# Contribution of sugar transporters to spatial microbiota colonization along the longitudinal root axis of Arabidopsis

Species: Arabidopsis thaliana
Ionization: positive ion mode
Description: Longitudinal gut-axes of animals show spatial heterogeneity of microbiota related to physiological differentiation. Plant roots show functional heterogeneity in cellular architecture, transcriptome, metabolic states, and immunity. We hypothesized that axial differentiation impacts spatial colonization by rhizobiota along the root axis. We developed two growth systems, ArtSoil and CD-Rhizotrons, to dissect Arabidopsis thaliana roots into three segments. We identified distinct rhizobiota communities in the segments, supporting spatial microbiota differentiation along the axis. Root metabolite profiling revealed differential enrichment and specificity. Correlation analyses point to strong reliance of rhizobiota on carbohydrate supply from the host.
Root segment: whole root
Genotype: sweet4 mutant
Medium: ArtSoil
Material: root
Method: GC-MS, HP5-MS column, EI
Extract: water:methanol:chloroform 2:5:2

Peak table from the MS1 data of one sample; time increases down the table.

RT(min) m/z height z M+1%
5.13 116.0 5.2e3 - -
5.13 144.0 3.3e3 - -
5.13 161.0 2.5e3 - -
5.13 89.0 1.3e4 - -
5.13 119.0 9.3e3 - -
5.13 160.0 6.0e3 - -
5.13 87.0 5.5e3 - -
5.13 102.0 4.3e3 - -
5.14 114.0 2.7e3 - -
5.14 64.0 1.8e4 - -
5.14 100.0 1.2e4 - -
5.14 99.1 8.2e3 - -
5.14 141.0 7.7e3 - -
5.14 111.0 5.5e3 - -
5.14 64.9 3.1e3 - -
5.15 155.0 1.8e4 - -
5.15 157.0 8.2e3 - -
5.15 156.0 3.7e3 - -
5.15 115.0 6.6e3 - -
5.15 139.0 4.2e3 - -
5.15 237.0 2.3e3 1 25
5.15 94.6 1.8e4 - -
5.15 162.0 1.7e4 - -
5.15 166.0 1.7e4 1 13
5.15 138.0 1.6e4 - -
5.15 133.0 1.6e4 - -
5.15 137.0 1.5e4 - -
5.15 208.0 1.3e4 1 25
5.15 88.0 1.2e4 - -
5.15 132.0 1.0e4 - -
5.15 81.0 8.9e3 1 13
5.15 117.0 6.6e3 - -
5.15 96.9 3.9e3 - -
5.15 122.9 3.2e3 1 17
5.16 120.9 6.4e3 - -
5.16 98.1 4.5e3 - -
5.17 129.0 2.5e3 - -
5.19 89.0 1.2e4 - -
5.19 159.0 5.6e3 - -
5.20 221.0 3.0e3 - -
